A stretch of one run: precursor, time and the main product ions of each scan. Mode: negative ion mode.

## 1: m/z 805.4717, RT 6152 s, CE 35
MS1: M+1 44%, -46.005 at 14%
             m/z    intensidade %
=================================
         554.493                2
         633.806                1
         714.204                2
         731.806                2
         741.732                1
         746.576                1
         758.832                2
         759.458               64
         760.512              100
         762.565                2
         771.887                1
         777.407                2
         778.438                1
         788.376                5

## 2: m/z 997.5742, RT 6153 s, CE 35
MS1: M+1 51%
             m/z    intensidade %
=================================
         417.101                2
         439.415                2
         485.562                5
         643.474                2
         653.694                2
         657.373                2
         668.452                8
         678.793                2
         717.364                2
         830.609                5
         893.276                2
         908.641                2
         925.714                2
         932.841                2
         940.889                3
         951.339                5
         954.038                4
         970.473                2
         979.382                6
         980.600              100
         981.555               16
         983.271                3

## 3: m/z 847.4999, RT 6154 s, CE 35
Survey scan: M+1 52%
             m/z    intensidade %
=================================
         555.566                1
         683.547                7
         701.628              100
         800.363                1
         829.781                1

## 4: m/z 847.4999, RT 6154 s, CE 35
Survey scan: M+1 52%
             m/z    intensidade %
=================================
         683.600                6
         684.662                4
         701.574              100
         702.554               41
         829.616                2

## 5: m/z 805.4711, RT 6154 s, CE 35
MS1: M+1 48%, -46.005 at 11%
             m/z    intensidade %
=================================
         377.467                1
         415.699                2
         463.679                1
         475.020                3
         476.516                4
         554.262                3
         647.637                1
         714.668                2
         741.157                1
         744.718                1
         746.756                2
         755.479                2
         759.455              100
         760.418               98
         761.071                2
         762.100                2
         763.085                2
         777.862                3
         778.709                2
         787.237                3
         787.905                8
         788.729                4

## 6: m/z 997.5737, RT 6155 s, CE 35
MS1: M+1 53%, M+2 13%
             m/z    intensidade %
=================================
         353.091                3
         497.038                2
         602.129                5
         640.905                4
         657.140                2
         668.453                6
         673.455                3
         790.167                2
         815.007                6
         849.587                6
         850.980                4
         914.415                5
         933.388                3
         936.251                9
         939.185                3
         945.014                4
         951.296               16
         954.094                6
         965.585                6
         979.687               15
         980.648              100
         981.739                7

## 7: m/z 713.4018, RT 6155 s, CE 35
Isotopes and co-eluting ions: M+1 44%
             m/z    intensidade %
=================================
         269.101               10
         281.116               13
         282.862               28
         297.072               15
         325.180               31
         341.134               10
         357.174               51
         401.125               23
         445.280               12
         459.320               56
         460.302               16
         609.463               30
         635.875               10
         636.661               12
         637.570               25
         651.419               10
         653.503               23
         668.548               23
         669.578               71
         681.330              100
         695.497               22
         698.329               11

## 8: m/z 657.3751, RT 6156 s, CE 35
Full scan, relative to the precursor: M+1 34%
             m/z    intensidade %
=================================
         613.516              100
         639.561                1

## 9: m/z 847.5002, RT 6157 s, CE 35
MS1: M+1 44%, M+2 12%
             m/z    intensidade %
=================================
         555.654                2
         683.601                8
         684.624                3
         701.526              100
         702.630               43
         829.709                2

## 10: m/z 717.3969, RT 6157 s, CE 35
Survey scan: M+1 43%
             m/z    intensidade %
=================================
         257.154                9
         285.082               11
         289.138                7
         307.200                8
         311.237                7
         333.130               13
         343.177               16
         351.210               25
         361.175               33
         387.216               20
         597.614               17
         613.592               11
         623.490               18
         624.556               18
         641.538                9
         655.502               46
         656.521               14
         657.633               14
         673.487              100
         674.511                8
         699.485               71
         700.611               11

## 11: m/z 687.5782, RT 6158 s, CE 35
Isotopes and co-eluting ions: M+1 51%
             m/z    intensidade %
=================================
         281.070                2
         301.146                1
         313.248                1
         342.328                1
         345.321                3
         375.187                1
         429.405                2
         485.039                3
         515.357                1
         517.462                1
         603.455                3
         611.411                2
         625.340                1
         626.398                2
         628.663                2
         641.724              100
         643.547                4
         651.548                4
         653.836                2
         655.546                1
         669.065                4
         669.737                3

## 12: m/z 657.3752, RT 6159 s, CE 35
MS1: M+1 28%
             m/z    intensidade %
=================================
         613.491              100
         639.541                1
         641.407                1

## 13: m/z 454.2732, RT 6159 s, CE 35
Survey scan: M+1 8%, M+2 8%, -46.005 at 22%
             m/z    intensidade %
=================================
         407.357               21
         408.409              100
         424.420                1
         436.272                2

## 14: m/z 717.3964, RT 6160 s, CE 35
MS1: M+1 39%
             m/z    intensidade %
=================================
         247.075               10
         257.119               10
         289.136               13
         299.148                7
         307.119               12
         311.194                8
         333.123               14
         343.270               17
         351.206               31
         361.174               25
         387.155               15
         597.414               10
         613.648               11
         623.451               15
         624.531                9
         655.487               46
         656.630               13
         657.613               17
         673.551              100
         674.478                8
         699.478               80
         700.630               12

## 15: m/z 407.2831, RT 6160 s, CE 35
             m/z    intensidade %
=================================
         290.214                2
         291.218                2
         389.339              100

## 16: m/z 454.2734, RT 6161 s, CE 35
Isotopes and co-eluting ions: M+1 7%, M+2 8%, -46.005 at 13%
             m/z    intensidade %
=================================
         407.440               42
         408.373              100
         424.335                2
         435.301                4
         436.142                6

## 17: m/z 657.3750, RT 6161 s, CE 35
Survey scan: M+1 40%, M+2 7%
             m/z    intensidade %
=================================
         613.510               56
         614.503              100
         640.452                1

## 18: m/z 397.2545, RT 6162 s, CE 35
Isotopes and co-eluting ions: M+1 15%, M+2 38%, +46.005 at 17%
             m/z    intensidade %
=================================
         144.821                2
         213.150                2
         227.226                1
         228.044                4
         257.047                3
         279.276                2
         302.039                4
         325.400              100
         335.358               15
         337.339                5
         343.326               42
         351.392               15
         353.209               28
         355.146                9
         369.355                7
         377.231                5
         379.253               30
         379.884                4
         382.125                5
         383.321                3

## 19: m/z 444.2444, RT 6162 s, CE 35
             m/z    intensidade %
=================================
         186.880               10
         192.930               15
         231.157               12
         237.030               21
         269.101               11
         303.161               12
         314.051               16
         325.144               12
         363.392                9
         387.294               84
         396.062               13
         399.321              100
         400.340               62
         401.464               14
         407.466               74
         408.439               63
         416.947               16
         425.300               75
         426.258               44
         426.930               10
         429.274               32
         437.250               29

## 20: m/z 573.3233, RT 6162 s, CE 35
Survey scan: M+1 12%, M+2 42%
             m/z    intensidade %
=================================
         517.579                1
         519.461              100
         528.918                3
         529.531                2
         537.425                2
         551.462                1
         555.249                2

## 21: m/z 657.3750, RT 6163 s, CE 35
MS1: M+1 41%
             m/z    intensidade %
=================================
         613.511               36
         614.591              100
         640.404                1

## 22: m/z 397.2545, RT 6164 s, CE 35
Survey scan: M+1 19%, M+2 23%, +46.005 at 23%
             m/z    intensidade %
=================================
         192.980               12
         240.921                6
         269.041                6
         279.225                7
         280.334                9
         283.238                5
         308.867                8
         313.288               11
         323.306               10
         327.123               13
         335.297               58
         339.177                7
         351.372               36
         353.217               81
         359.195               11
         367.443               13
         377.245               13
         378.460               14
         379.366              100
         380.307                4
         381.461                9
         382.275                6

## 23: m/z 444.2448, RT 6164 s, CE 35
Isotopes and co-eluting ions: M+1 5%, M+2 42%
             m/z    intensidade %
=================================
         219.054                9
         236.291                7
         237.070               25
         240.815               22
         311.260               10
         315.999                8
         337.087               13
         343.356                8
         366.393               11
         372.154               35
         374.214                8
         387.399               71
         388.403               49
         389.329               36
         390.470               13
         399.424               54
         400.414               42
         401.956               26
         408.345              100
         417.281               22
         426.405               18
         429.290               16

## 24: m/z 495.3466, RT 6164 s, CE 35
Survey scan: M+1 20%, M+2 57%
             m/z    intensidade %
=================================
         181.104                6
         182.007                8
         334.803                2
         376.976                2
         389.481                3
         411.381                3
         419.430                2
         431.014              100
         433.445               14
         434.888                2
         436.966                2
         449.146                4
         450.324                7
         451.379                4
         459.005               11
         459.739                3
         460.506                4
         476.924               16
         478.385                8
         479.255               17
         480.354                5
         493.121                2

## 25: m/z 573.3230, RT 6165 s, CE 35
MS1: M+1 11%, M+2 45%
             m/z    intensidade %
=================================
         227.068                1
         344.129                1
         434.515                2
         517.698                2
         519.463              100
         529.189                1
         537.262                3
         555.455                9

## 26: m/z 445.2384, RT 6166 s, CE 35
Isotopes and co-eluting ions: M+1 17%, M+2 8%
             m/z    intensidade %
=================================
         211.093                7
         319.398                9
         330.280                9
         345.160                5
         353.201                9
         354.438               10
         355.303               14
         357.213               14
         381.119              100
         382.309                6
         385.413                5
         387.194                6
         388.413                7
         389.403               19
         391.135                6
         399.911               13
         401.169               43
         408.972               27
         409.777               11
         413.386                6
         427.428               37
         429.307                9

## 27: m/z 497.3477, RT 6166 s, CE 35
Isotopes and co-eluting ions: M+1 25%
             m/z    intensidade %
=================================
         141.025               40
         159.048                5
         167.044               11
         185.074              100
         293.347                5
         361.383                6
         369.397                4
         386.760                3
         416.369                4
         423.521                4
         430.867                4
         437.425                6
         439.521                4
         452.714                5
         453.554               11
         459.378                4
         461.108                2
         465.762                3
         478.498                8
         479.286               48
         480.466               10
         481.296                4

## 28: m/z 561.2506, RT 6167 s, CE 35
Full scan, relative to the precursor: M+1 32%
             m/z    intensidade %
=================================
         458.352                1
         473.351              100
         499.379               11
         517.240                4
         543.240                5

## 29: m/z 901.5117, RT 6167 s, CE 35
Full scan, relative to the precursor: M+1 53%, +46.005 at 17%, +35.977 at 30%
             m/z    intensidade %
=================================
         609.778                1
         737.632                9
         755.625              100
         809.508                2
         827.546                4

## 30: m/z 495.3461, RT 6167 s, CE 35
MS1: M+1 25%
             m/z    intensidade %
=================================
         182.066                2
         234.775                2
         243.109                2
         283.070                2
         367.094                2
         381.286                3
         388.256                2
         409.464                2
         415.508                2
         423.431                3
         430.986              100
         433.658                2
         436.659                5
         451.443                7
         459.426                3
         463.407                2
         465.553                2
         477.224               46
         478.241                6
         479.013                4
         479.657                7
         480.296                4

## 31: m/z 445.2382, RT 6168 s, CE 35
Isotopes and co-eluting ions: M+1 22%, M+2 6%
             m/z    intensidade %
=================================
         219.234                6
         229.089                4
         295.124                4
         315.085                5
         347.150                4
         358.375                5
         373.207                5
         381.115              100
         382.396                5
         389.451                3
         390.452                4
         391.137                6
         400.422               13
         401.195                5
         407.463               21
         408.499               17
         413.385                8
         417.429                4
         426.314                3
         427.209               27
         429.411                4
         437.290                4

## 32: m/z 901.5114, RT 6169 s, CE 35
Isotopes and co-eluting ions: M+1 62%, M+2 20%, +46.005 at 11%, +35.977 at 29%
             m/z    intensidade %
=================================
         517.574                1
         609.427                1
         737.571               10
         755.582              100
         809.592                1
         827.546                3

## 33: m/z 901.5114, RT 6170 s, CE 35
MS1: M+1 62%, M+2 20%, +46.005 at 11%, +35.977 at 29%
             m/z    intensidade %
=================================
         609.769                1
         663.557                1
         682.414                1
         737.618                9
         738.678                4
         755.600              100
         756.553               56
         827.607                2
         828.528                1
         857.701                1
         883.608                1

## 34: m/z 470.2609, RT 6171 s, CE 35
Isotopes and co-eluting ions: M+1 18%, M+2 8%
             m/z    intensidade %
=================================
         214.924                2
         255.113                2
         326.252                2
         341.214                3
         365.257                2
         371.169                2
         380.310                2
         389.323               12
         396.428                9
         407.307               13
         408.333                3
         423.666                8
         424.671                3
         426.245              100
         430.974                2
         434.357                3
         451.433               99
         452.353               46
         453.354                9
         454.540                6
         455.485                4
         456.404                6

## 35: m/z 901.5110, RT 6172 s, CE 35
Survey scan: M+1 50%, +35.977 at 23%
             m/z    intensidade %
=================================
         682.641                1
         737.536               12
         738.510                8
         755.558              100
         756.539               49
         827.573                2
         828.554                2

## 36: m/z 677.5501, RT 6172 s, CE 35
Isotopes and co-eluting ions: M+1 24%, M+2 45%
             m/z    intensidade %
=================================
         200.017               17
         339.368                8
         356.137                7
         532.459                9
         535.541                7
         572.551                9
         589.621               11
         595.469               10
         604.703               21
         605.565               13
         609.567               11
         613.161              100
         615.820               21
         617.538               22
         621.584                9
         623.336               19
         631.052               11
         631.681               14
         633.445               19
         641.897               24
         659.578               91
         660.217               11

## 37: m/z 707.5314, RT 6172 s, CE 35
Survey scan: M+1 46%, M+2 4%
             m/z    intensidade %
=================================
         299.349              100
         300.331               62
         359.215               14
         388.230               14
         410.083               21
         413.328               19
         455.080               20
         465.688               13
         563.683               41
         604.774               18
         628.691               17
         644.484               24
         646.218               19
         649.076               22
         649.871               16
         650.796               18
         654.469               28
         663.886               39
         672.293               20
         689.960               26
         690.758               34
         691.560               22

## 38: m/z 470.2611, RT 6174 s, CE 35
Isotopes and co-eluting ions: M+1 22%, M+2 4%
             m/z    intensidade %
=================================
         168.960                1
         327.149                3
         389.431               12
         390.464                6
         395.479                1
         407.488                6
         408.483                4
         423.318                3
         424.444                2
         426.470               35
         433.416                6
         434.423                2
         435.465                1
         451.432              100
         452.500               32
         453.459                7
         455.344                5

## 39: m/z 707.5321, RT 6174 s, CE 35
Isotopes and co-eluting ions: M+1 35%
             m/z    intensidade %
=================================
         299.286              100
         309.078                4
         351.411                6
         359.406                5
         375.660                4
         391.354                6
         435.285                4
         459.713                4
         507.554                4
         519.564                3
         577.449                5
         579.606                3
         587.895                4
         591.118                4
         606.638                4
         621.836                3
         644.777               11
         653.364               48
         663.444               10
         671.140               17
         688.939               20
         689.898                8

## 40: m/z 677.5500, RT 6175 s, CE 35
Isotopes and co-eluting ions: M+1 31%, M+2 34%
             m/z    intensidade %
=================================
         297.136               17
         427.318               15
         449.353               13
         473.142               32
         517.427               18
         543.619               44
         563.569               23
         573.185               28
         585.536               17
         589.570               20
         593.147               70
         601.887               19
         613.062               96
         615.703              100
         617.760               37
         619.685               62
         621.522               21
         631.766               45
         633.602               46
         641.954               15
         645.381               32
         659.732               98

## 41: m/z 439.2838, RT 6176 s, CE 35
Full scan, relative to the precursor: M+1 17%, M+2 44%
             m/z    intensidade %
=================================
         173.148                9
         192.985               10
         213.227                5
         245.207                6
         277.702                9
         307.157                6
         331.124                5
         338.938                5
         349.363               14
         367.402               18
         369.280                8
         377.441               22
         379.428               26
         381.218                5
         393.452                9
         394.756               13
         395.462               28
         401.433                6
         402.989               18
         420.949              100
         422.419               14
         435.277                9

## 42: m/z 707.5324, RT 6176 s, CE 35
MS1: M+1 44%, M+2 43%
             m/z    intensidade %
=================================
         279.345               17
         295.096               11
         351.355               14
         429.391               16
         436.301               22
         449.203               11
         451.153               16
         452.299               17
         523.801               15
         531.265               14
         540.781               11
         579.660               10
         583.726               10
         647.117               24
         648.920               27
         653.535              100
         661.425               32
         663.458               18
         671.148               28
         675.826               14
         689.228               70
         690.157               42

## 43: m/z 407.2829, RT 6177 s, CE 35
             m/z    intensidade %
=================================
         290.216                1
         389.350              100

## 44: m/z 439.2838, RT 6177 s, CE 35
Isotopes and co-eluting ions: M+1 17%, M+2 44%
             m/z    intensidade %
=================================
         255.084                3
         271.308                3
         279.228                5
         283.134                5
         297.304                4
         325.299                7
         329.382                3
         347.314               18
         351.324                3
         355.168                4
         359.749                6
         369.346                3
         373.327                5
         387.267                3
         396.752               13
         397.456               35
         401.245                3
         404.491               17
         405.726               16
         414.348                5
         422.406              100
         423.394               39

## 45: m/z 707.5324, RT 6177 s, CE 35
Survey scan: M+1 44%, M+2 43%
             m/z    intensidade %
=================================
         299.304               92
         300.330               38
         340.394               15
         351.199               19
         434.403               28
         438.483               14
         450.188               18
         453.532               35
         515.052               15
         519.590               27
         531.708               40
         549.922               44
         562.654               20
         577.487               13
         647.714               21
         652.769               15
         654.239               69
         663.937               53
         676.317               14
         689.676               47
         690.594              100
         691.444               40

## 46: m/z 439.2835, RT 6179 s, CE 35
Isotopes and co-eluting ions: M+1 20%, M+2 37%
             m/z    intensidade %
=================================
         279.102                1
         339.422                2
         367.204                7
         376.429                2
         377.415                4
         378.848                2
         395.388                7
         421.399              100
         422.097                2

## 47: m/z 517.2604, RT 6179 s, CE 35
             m/z    intensidade %
=================================
         283.037                2
         329.034                6
         362.054                2
         379.726                2
         389.268                2
         433.707                4
         442.055                3
         449.435                3
         454.835                2
         461.360                2
         463.433              100
         473.424                7
         475.019               12
         475.740                3
         476.427                2
         481.233                2
         490.148                9
         499.557               19
         500.409                2
         501.511                7
         502.508                4
         514.452                2

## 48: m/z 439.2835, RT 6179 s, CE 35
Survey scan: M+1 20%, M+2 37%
             m/z    intensidade %
=================================
         161.079                3
         210.787                3
         225.139                3
         255.263                5
         293.033                4
         321.237                3
         327.355                3
         328.293                4
         347.379                8
         355.206                8
         357.043                5
         367.244                3
         368.698                3
         379.423                4
         397.392               21
         404.415               13
         405.426                7
         413.460                7
         422.441              100
         423.431               40
         425.492                3
         427.344                2

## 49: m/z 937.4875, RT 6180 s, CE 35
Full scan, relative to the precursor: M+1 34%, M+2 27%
             m/z    intensidade %
=================================
         397.174               57
         553.681               44
         598.566               71
         647.829               39
         666.345               47
         683.837              100
         684.484              100
         685.764               30
         699.864               82
         700.824               29
         761.297               75
         833.574               99
         837.257               31
         839.985               35
         849.757               37
         874.783               37
         888.822               35
         892.653               73
         917.127               45
         919.302               38
         921.909               55
         923.235               48

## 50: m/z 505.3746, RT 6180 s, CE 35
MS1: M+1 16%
             m/z    intensidade %
=================================
         151.111                1
         164.197                2
         290.977                1
         307.191                1
         371.202                2
         392.724                3
         401.279                1
         413.955                1
         421.101                3
         427.352                3
         431.090                1
         433.230                2
         441.468                3
         449.416                5
         459.469              100
         461.535                9
         469.303                4
         471.369               40
         473.336                2
         474.229                1
         487.383               10
         488.449                3

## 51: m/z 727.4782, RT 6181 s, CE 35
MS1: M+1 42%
             m/z    intensidade %
=================================
         328.100                7
         371.179               18
         388.133                8
         414.927                5
         431.367               14
         525.566                5
         576.408                6
         579.463               10
         581.398              100
         622.416                7
         643.343               14
         655.687                6
         663.359                7
         669.526                5
         673.439               11
         677.187                5
         681.141               13
         683.512               33
         684.646                7
         708.651               10
         709.725               54
         711.640                9

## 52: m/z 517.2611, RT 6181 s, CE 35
             m/z    intensidade %
=================================
         218.880                2
         265.264                2
         281.016                2
         355.225                2
         361.011                2
         369.296                1
         396.035                1
         433.391               23
         438.032                2
         459.351                3
         460.505                1
         463.382              100
         471.414                2
         473.319                9
         475.399                9
         479.158                2
         481.373                1
         488.437                2
         498.198                2
         499.462               10
         501.275                6
         502.374                2

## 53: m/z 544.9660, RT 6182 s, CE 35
             m/z    intensidade %
=================================
         269.217               15
         329.651                8
         331.227                9
         337.296                8
         395.214                3
         442.667                4
         461.800                3
         470.444                6
         471.540                3
         481.059              100
         482.936                7
         486.117               17
         491.385                5
         499.408               36
         500.426               25
         501.512               17
         506.519                4
         510.346                3
         526.564               15
         527.528               13
         537.183                3
         539.336                3

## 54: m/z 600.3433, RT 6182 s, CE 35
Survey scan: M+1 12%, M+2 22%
             m/z    intensidade %
=================================
         255.264               11
         282.128                8
         361.281               38
         392.123               17
         406.367               13
         449.415                9
         457.309               13
         471.443               37
         490.405                9
         515.540                8
         533.679               12
         539.782               19
         541.258               16
         547.693                7
         556.413               46
         563.684               33
         564.340              100
         581.527               43
         582.622               58
         583.492               17
         584.273               24
         585.413               57

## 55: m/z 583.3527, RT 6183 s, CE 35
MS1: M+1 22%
             m/z    intensidade %
=================================
         229.209               17
         259.119               19
         332.085               20
         387.300               19
         397.769               17
         411.828               17
         495.400               35
         496.521               40
         497.582               53
         499.720               20
         521.701               18
         525.403               35
         535.624               26
         539.280               81
         540.295               21
         547.721               47
         551.369               29
         553.800               41
         555.493               43
         564.622               35
         565.556              100
         568.670               40

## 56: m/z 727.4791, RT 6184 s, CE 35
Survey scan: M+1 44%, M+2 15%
             m/z    intensidade %
=================================
         285.180                7
         371.016               10
         387.275               14
         389.268                7
         431.505               25
         459.669               23
         488.834                9
         563.453                7
         580.849               14
         581.537              100
         597.473               10
         639.242                7
         641.480                9
         643.086               13
         650.529                7
         663.014                7
         682.821               11
         683.617               38
         695.654                9
         708.776               17
         709.648               40
         711.365               11

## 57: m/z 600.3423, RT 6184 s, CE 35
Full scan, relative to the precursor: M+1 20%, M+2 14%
             m/z    intensidade %
=================================
         233.062               21
         269.258               40
         283.240               13
         343.425               10
         361.303               31
         399.317               10
         423.359               23
         471.666               17
         472.659               19
         520.204               22
         523.888               16
         528.288               13
         532.336               12
         554.111               24
         555.503               23
         556.469              100
         557.475               17
         564.213               91
         581.509               92
         582.528               64
         584.143               15
         585.216               34

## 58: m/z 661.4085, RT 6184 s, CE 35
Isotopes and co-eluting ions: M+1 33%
             m/z    intensidade %
=================================
         292.245               27
         407.229               31
         433.127               55
         539.536               24
         551.539               24
         557.237               70
         572.414               21
         581.744               17
         587.196               14
         597.208               73
         598.171               27
         607.601               19
         614.879               51
         615.513               73
         617.462               63
         618.329               45
         625.065               17
         625.793               23
         626.477               25
         629.305               19
         643.306              100
         645.350               77

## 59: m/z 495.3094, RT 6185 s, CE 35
             m/z    intensidade %
=================================
         182.070               10
         185.058                5
         221.085                2
         381.731                2
         407.356                6
         409.437                3
         417.438                2
         431.009              100
         433.509               12
         450.056                6
         451.345               15
         452.448                2
         459.475                5
         463.489                4
         467.508                3
         475.754                4
         476.484               34
         477.381               44
         478.454                8
         479.504                6
         480.387                2
         493.187                3

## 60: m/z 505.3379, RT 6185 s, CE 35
             m/z    intensidade %
=================================
         164.186                1
         255.292                1
         279.082                5
         354.182                3
         377.431                1
         391.300                2
         407.486                3
         425.518                2
         430.681                3
         443.341                2
         448.335                5
         449.244                3
         459.501              100
         460.758                4
         461.529                8
         467.164                1
         471.367                5
         487.385               14
         488.860                3
         489.660                4
         493.388                2
         502.397                3

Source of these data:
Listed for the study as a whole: Petroselinum crispum, blank sample
Acquired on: LTQ-FT (Thermo Fisher Scientific)
This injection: tissue: shoot; cultivar: Paramount; treatment: cultivation shelf grown; organism: Petroselinum crispum
Title: LC-MS analysis of parsley
